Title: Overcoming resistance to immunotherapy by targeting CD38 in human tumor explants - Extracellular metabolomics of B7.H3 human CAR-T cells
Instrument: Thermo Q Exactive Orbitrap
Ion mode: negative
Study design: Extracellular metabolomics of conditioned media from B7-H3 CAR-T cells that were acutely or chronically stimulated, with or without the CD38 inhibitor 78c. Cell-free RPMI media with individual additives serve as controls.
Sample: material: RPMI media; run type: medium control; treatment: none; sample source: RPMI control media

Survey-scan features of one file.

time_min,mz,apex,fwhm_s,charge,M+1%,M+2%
4.17,133.040,7.7e5,29,-,-,-
4.17,123.052,2.4e5,28,-,-,-
4.19,479.196,6.9e5,51,-,-,-
4.19,158.045,6.0e5,21,-,-,-
4.19,198.040,5.5e5,25,-,-,-
4.19,225.088,3.5e5,44,-,-,-
4.19,171.012,2.8e5,9,-,-,-
4.23,117.034,2.3e6,10,-,-,-
4.23,137.072,1.2e6,10,-,-,-
4.25,395.968,4.4e5,28,-,-,-
4.25,629.154,3.2e5,22,-,-,-
4.26,389.091,9.5e5,26,1,20,-
4.26,257.030,8.1e5,21,1,11,-
4.26,291.089,6.1e5,13,1,18,-
4.26,131.071,3.7e5,28,-,-,-
4.26,297.084,2.9e5,37,-,-,-
4.26,257.981,2.4e5,32,-,-,-
4.26,443.111,2.4e5,12,-,-,-
4.28,154.998,2.0e6,17,1,10,-
4.28,608.174,1.7e6,21,1,22,-
4.28,242.012,1.1e6,14,1,10,-
4.28,241.035,5.3e5,22,-,-,-
4.28,155.082,3.5e5,22,-,-,-
4.28,439.137,2.5e5,21,-,-,-
4.28,194.041,2.4e5,25,-,-,-
4.30,463.117,1.5e6,35,-,-,-
4.30,285.025,1.2e6,17,1,14,-
4.30,306.985,2.8e5,28,-,-,-
4.32,394.965,2.7e6,27,-,-,-
4.32,137.072,1.9e6,6,-,-,-
4.32,153.990,5.6e5,16,-,-,-
4.32,160.061,4.0e5,31,-,-,-
4.34,75.009,2.1e6,20,-,-,-
4.34,103.003,9.9e5,21,-,-,-
4.34,438.134,6.7e5,55,-,-,-
4.34,232.924,4.7e5,3,-,-,-
4.34,218.563,4.4e5,25,-,-,-
4.34,395.065,3.7e5,40,-,-,-
4.34,365.089,3.6e5,15,-,-,-
4.34,238.035,2.7e5,31,-,-,-
